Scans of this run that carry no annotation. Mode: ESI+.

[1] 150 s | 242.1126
    152.0582/2
    154.0546/1
    167.0661/4
    176.0709/4
    189.0796/2
    198.0813/2
    203.9193/1
    207.0528/2
    219.0569/3
    220.0534/1
    220.0952/15
    232.9375/1
    237.0650/1
    242.1102/100

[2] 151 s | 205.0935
    133.9806/57
    149.9101/54
    151.0320/40
    168.9206/41
    170.0157/59
    170.9611/56
    175.0926/66
    184.0837/73
    185.9725/37
    186.9819/100
    188.9733/71
    189.0720/47

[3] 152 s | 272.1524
    95.0821/23
    114.0540/19
    158.1149/11
    188.0520/11
    198.9299/14
    216.9367/11
    234.9520/40
    236.9514/28
    243.0537/15
    247.9708/11
    252.9821/11
    254.1375/100
    255.1404/19
    272.1541/57

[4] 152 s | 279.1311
    86.0967/51
    120.0785/14
    166.0908/12
    167.0680/20
    182.0687/39
    185.9041/16
    189.0430/16
    189.0771/35
    204.0823/100
    224.8960/14
    226.0958/85
    257.1104/28
    260.9102/12
    269.9188/20

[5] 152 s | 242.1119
    95.0855/2
    132.0473/2
    145.0521/6
    157.0098/2
    167.0648/23
    167.0985/2
    168.0694/2
    174.0747/4
    189.0809/4
    211.1048/2
    220.0970/5
    221.9202/2
    223.0482/2
    242.1095/100

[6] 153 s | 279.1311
    86.0976/7
    87.1011/4
    167.0673/4
    175.9313/4
    182.0764/14
    204.0848/37
    206.0961/4
    211.0911/7
    226.0980/13
    233.1693/5
    237.0623/10
    239.9399/7
    251.0768/5
    279.1284/100

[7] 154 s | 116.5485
    98.9569/55
    105.0357/100

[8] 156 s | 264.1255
    139.0534/1
    145.0206/1
    145.0535/1
    167.0673/4
    175.0276/2
    176.0708/2
    189.0460/2
    189.0718/2
    198.0840/4
    207.0537/1
    220.0974/4
    237.0621/1
    242.1118/10
    264.1234/100

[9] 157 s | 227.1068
    161.0649/5
    163.0273/1
    174.0722/1
    183.0781/10
    189.0439/3
    196.0892/1
    205.0916/14
    206.0940/1
    207.0549/3
    207.9841/1
    208.0557/1
    225.0654/1
    227.1047/100

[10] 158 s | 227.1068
    157.0684/26
    161.1388/11
    173.0947/17
    183.0757/20
    184.9655/17
    196.0895/22
    197.1172/5
    202.9771/13
    205.0880/64
    208.1348/16
    212.1116/16
    215.9420/15
    227.1044/100

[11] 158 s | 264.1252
    145.0512/4
    152.0600/8
    167.0643/38
    174.0785/7
    189.0431/7
    189.0772/20
    191.0592/3
    196.0914/3
    207.0542/6
    237.0687/7
    239.9340/4
    242.1100/5
    257.1245/3
    264.1239/100

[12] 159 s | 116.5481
    87.1001/7
    96.0337/79
    97.9905/40
    99.0463/36
    105.0388/100
    113.0353/38
    114.0458/43
    115.0068/7

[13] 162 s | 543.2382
    189.0480/4
    207.0531/6
    233.0690/10
    251.0812/7
    277.0957/19
    303.1179/3
    347.1415/2
    365.1501/3
    409.1758/2
    453.2027/7
    497.2270/100
    498.2324/24
    499.2343/2
    543.2354/6

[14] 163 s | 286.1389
    92.0511/3
    108.0443/5
    145.0516/4
    152.0582/6
    156.0146/21
    158.0056/5
    167.0682/3
    189.0471/5
    189.0770/11
    211.0915/4
    233.1069/7
    242.1078/4
    264.1271/10
    286.1367/100

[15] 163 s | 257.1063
    102.0898/22
    138.0310/14
    167.1100/12
    182.0567/15
    205.0093/12
    210.0391/13
    216.0065/12
    217.0747/13
    221.1338/11
    234.0409/17
    239.1472/38
    241.0307/15
    255.0891/12
    257.1073/100

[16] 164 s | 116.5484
    105.0410/57
    105.9702/6
    114.0444/100

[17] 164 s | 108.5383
    87.0060/100
    89.9645/94
    90.9492/98

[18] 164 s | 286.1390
    92.0485/7
    108.0485/13
    145.0496/9
    149.0551/8
    156.0121/86
    161.0596/13
    167.0690/21
    174.0710/11
    196.0986/10
    233.9180/7
    235.0865/8
    241.0341/7
    251.0753/11
    286.1361/100

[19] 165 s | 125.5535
    81.0157/74
    84.9608/79
    88.9551/61
    97.1036/68
    99.0038/85
    102.9665/35
    107.0058/77
    107.9766/86
    108.9849/80
    117.0451/100

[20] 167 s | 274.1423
    89.0603/22
    111.0432/10
    154.0705/9
    177.1161/9
    193.0652/57
    198.0958/10
    219.0799/35
    228.1042/12
    229.0993/14
    251.1151/14
    263.1069/46
    264.1379/18
    272.1278/46
    274.1388/100

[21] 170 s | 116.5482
    105.0400/87
    114.0434/100
    115.0154/17
    115.0481/22

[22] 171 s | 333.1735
    219.0626/2
    265.0735/5
    272.0579/3
    283.0232/3
    288.8852/2
    292.1668/3
    295.9292/2
    309.1606/2
    312.1132/4
    322.6674/2
    331.0060/2
    331.1684/5
    331.6643/3
    333.1691/100

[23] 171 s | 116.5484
    87.0304/23
    105.0402/21
    105.0879/21
    114.0435/100
    114.1117/4
    115.0046/15

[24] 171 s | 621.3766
    89.0607/11
    133.0861/35
    177.1127/19
    195.1213/14
    269.9353/7
    283.1766/18
    309.9150/8
    419.8340/7
    427.2728/10
    440.7586/7
    446.8613/11
    576.7043/7
    618.3472/8
    621.3688/100

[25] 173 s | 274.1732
    89.0606/100
    118.0430/12
    133.0888/53
    134.0927/11
    151.0412/18
    164.9817/13
    174.9856/15
    177.1148/34
    198.0045/17
    209.9501/13
    210.0804/14
    221.1413/13
    238.9766/12
    252.9608/25

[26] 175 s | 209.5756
    95.0882/49
    96.0306/43
    152.0045/49
    160.0699/72
    165.0064/38
    170.0184/38
    174.0728/38
    183.0203/49
    187.0704/48
    188.0272/66
    192.0625/41
    201.0678/100
    206.0412/56
    207.0587/39

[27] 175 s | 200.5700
    95.0840/48
    96.0783/36
    119.0912/22
    141.1039/34
    154.1221/44
    159.9739/36
    174.9474/31
    176.9714/29
    176.9977/32
    177.9846/35
    182.9814/32
    188.0299/100
    192.1628/40
    199.0561/46

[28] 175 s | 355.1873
    133.0840/4
    171.0341/4
    173.0762/3
    191.0601/5
    219.0550/7
    219.0872/4
    237.0658/18
    296.2274/3
    307.1408/7
    323.1902/3
    344.6911/5
    352.6789/3
    353.1748/22
    355.1837/100

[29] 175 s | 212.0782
    95.0850/98
    114.0577/39
    154.0417/35
    156.0529/46
    169.0654/38
    182.9351/54
    183.0193/71
    195.1650/43
    196.0902/51
    197.0467/38
    201.0623/38
    208.1361/86
    209.1324/38
    210.0787/100

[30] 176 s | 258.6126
    87.0286/25
    96.0336/30
    114.0531/32
    115.0440/30
    141.1131/26
    159.0539/28
    192.9018/26
    209.0691/41
    230.0968/22
    237.0659/36
    241.0067/23
    243.0642/27
    254.1391/100
    257.1108/24

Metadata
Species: Homo sapiens
Acquired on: maXis
Method: C18 reverse phase, ESI positive, maXis
Extract: ethanol-water 1:1
Material: facial skin swab
Clinical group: healthy
Study: Shiseido skin samples
